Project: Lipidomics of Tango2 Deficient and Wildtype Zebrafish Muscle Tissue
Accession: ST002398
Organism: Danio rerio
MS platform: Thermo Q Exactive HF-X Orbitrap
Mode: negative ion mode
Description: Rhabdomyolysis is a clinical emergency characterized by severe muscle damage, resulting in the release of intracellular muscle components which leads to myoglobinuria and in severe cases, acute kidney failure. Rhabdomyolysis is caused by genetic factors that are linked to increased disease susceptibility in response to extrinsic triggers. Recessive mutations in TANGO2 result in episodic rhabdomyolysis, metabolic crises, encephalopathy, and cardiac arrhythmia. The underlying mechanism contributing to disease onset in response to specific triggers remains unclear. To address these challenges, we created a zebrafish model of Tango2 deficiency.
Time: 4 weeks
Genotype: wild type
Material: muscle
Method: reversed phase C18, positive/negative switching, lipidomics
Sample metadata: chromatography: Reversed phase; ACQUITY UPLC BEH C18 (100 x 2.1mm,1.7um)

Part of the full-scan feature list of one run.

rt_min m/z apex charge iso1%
12.93 861.7104 2.1e6 - -
12.93 704.6211 1.2e6 1 55
12.93 658.6172 8.9e5 - -
12.93 885.6685 5.3e5 - -
12.96 864.6747 1.4e6 1 50
12.96 898.7425 4.5e5 - -
12.96 831.8183 2.8e5 - -
12.96 823.0750 2.4e5 - -
12.96 345.0155 2.1e5 - -
12.96 396.9914 1.8e5 - -
12.98 706.6375 2.4e6 1 54
12.98 668.6219 2.2e6 1 36
12.98 660.6323 2.1e6 1 45
12.98 1440.9102 1.9e6 - -
12.98 622.6164 1.8e6 1 33
12.98 696.6526 1.5e6 1 48
12.98 862.6143 1.1e6 1 41
12.98 702.6186 6.7e5 1 45
12.98 696.6102 5.3e5 - -
12.98 829.8056 4.8e5 - -
12.98 722.6697 4.4e5 - -
12.98 732.6296 3.8e5 - -
12.98 658.5920 3.1e5 - -
12.98 496.1032 2.7e5 - -
12.98 403.0008 2.2e5 - -
13.00 712.6489 1.5e6 1 47
13.00 817.6525 1.3e6 1 48
13.00 549.5628 7.0e5 1 47
13.00 1028.7747 6.6e5 - -
13.00 1009.7511 5.7e5 - -
13.00 863.6778 5.6e5 - -
13.00 301.6945 2.9e5 - -
13.00 365.0030 2.0e5 - -
13.00 303.0062 2.0e5 - -
13.00 363.0067 1.9e5 - -
13.00 433.0105 1.7e5 - -
13.00 281.0030 1.6e5 - -
13.02 815.6426 4.2e5 - -
13.02 796.0853 3.4e5 - -
13.02 861.0555 3.0e5 - -
13.02 242.9869 1.8e5 - -
13.02 419.0142 1.7e5 - -
13.05 784.6251 1.4e6 1 51
13.05 697.6145 4.9e5 1 56
13.05 814.6389 4.1e5 - -
13.05 1566.9703 2.9e5 - -
13.05 833.6166 2.6e5 - -
13.05 232.9316 2.4e5 - -
13.05 423.0074 2.3e5 - -
13.05 206.9726 2.2e5 - -
13.05 505.0118 2.0e5 - -
13.05 358.9940 1.8e5 - -
13.07 670.5932 2.2e6 1 41
13.07 960.7164 1.5e6 1 37
13.07 932.6905 1.5e6 - -
13.07 959.7123 1.4e6 - -
13.07 664.6268 1.2e6 1 58
13.07 789.7729 1.1e6 1 55
13.07 759.4830 8.4e5 1 59
13.07 706.6738 2.9e5 - -
13.07 204.9403 2.2e5 - -
13.07 308.9975 2.1e5 - -
13.07 437.0220 1.9e5 - -
13.09 759.7620 2.9e6 1 64
13.09 842.7129 9.1e5 1 51
13.09 986.7634 5.8e5 - -
13.09 732.7329 2.6e5 - -
13.09 300.9911 2.2e5 - -
13.12 824.7014 1.0e6 1 53
13.12 871.7092 5.3e5 - -
13.12 1415.9067 4.2e5 1 92
13.12 906.1903 3.9e5 - -
13.12 380.9975 1.8e5 - -
13.12 268.9852 1.7e5 - -
13.14 906.6738 2.8e6 1 63
13.14 933.6952 2.6e6 1 56
13.14 680.6579 2.5e6 1 56
13.14 968.7343 2.1e6 1 67
13.14 830.6669 1.9e6 1 56
13.14 726.6656 9.9e5 1 46
13.14 984.6898 9.3e5 - -
13.14 908.7209 7.6e5 - -
13.14 1103.6396 4.9e5 - -
13.14 612.0408 3.1e5 - -
13.14 329.0031 1.9e5 - -
13.14 298.9939 1.9e5 - -
13.14 342.9998 1.7e5 - -
13.16 886.7391 2.4e6 1 59
13.16 926.7322 1.7e6 1 65
13.16 922.7131 7.2e5 - -
13.16 995.7561 6.8e5 - -
13.16 994.7500 6.4e5 - -
13.16 932.7445 6.3e5 - -
13.16 716.6352 5.9e5 - -
13.16 228.9895 2.1e5 - -
13.18 903.7129 5.2e5 - -
13.18 301.6927 4.0e5 - -
13.18 1000.7739 3.5e5 - -
13.18 962.7618 3.1e5 - -
13.18 877.0872 1.9e5 - -
